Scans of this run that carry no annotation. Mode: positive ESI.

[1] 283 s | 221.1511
tall [50-100%] | 221.1536
medium [10-50%] | 81.0712 162.0467 177.1604 183.1149 184.1734 192.1293 205.1108
short [0-10%] | 177.0473

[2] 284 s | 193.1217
tall [50-100%] | 193.1215
medium [10-50%] | 105.0642 137.0545 156.9712 174.9809 176.9797
short [0-10%] | 97.1154 101.0600 134.0127 138.0670 158.9685 163.0414 173.0128 177.1294

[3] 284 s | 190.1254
tall [50-100%] | 190.1233
medium [10-50%] | 97.0659 105.0696 107.0523 143.9931 163.0281
short [0-10%] | 84.9618 97.0397 125.0939 135.0566 154.9297 172.1242 173.1172 181.0340

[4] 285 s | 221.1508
tall [50-100%] | 221.1497
medium [10-50%] | 116.0504 144.0204 161.0935 177.0563 181.0985 202.0888 203.0596 205.1185
short [0-10%] | 117.1236 172.1170

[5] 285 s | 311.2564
tall [50-100%] | 311.2523
medium [10-50%] | 137.0961 155.0010 179.1133 203.1142 205.0823 241.1945 275.0890 275.1634 290.0100 293.2090
short [0-10%] | 191.1064 253.3002 272.0079

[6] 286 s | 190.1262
tall [50-100%] | 190.1261
medium [10-50%] | 149.9375 154.1298 167.9529
short [0-10%] | 105.0755 173.1523

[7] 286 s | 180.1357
tall [50-100%] | 180.1344
medium [10-50%] | 117.0908 162.0031 163.1176 164.1231 165.0082
short [0-10%] | 137.0752

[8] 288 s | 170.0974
tall [50-100%] | 170.0985
medium [10-50%] | 95.0510 127.0861 151.1448 153.1258

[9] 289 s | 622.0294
tall [50-100%] | 622.0294
medium [10-50%] | 540.0065
short [0-10%] | 202.9473 269.9436 274.0976 289.9400 332.9496 343.0745 393.9624 395.9681 413.9709 477.9827 552.9976 558.0457

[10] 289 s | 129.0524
tall [50-100%] | 129.0504
medium [10-50%] | 98.5105

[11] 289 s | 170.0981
tall [50-100%] | 170.0982
medium [10-50%] | 97.0678 115.0770 151.0383 153.1521
short [0-10%] | 135.1164

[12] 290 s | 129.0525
tall [50-100%] | 129.0526
medium [10-50%] | 92.9558 102.0897 112.0736
short [0-10%] | 110.9551

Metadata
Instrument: maXis
Method: C18 reverse phase, ESI positive, maXis
Run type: blank
Study: Shiseido skin samples
Tags: skin, beauty products
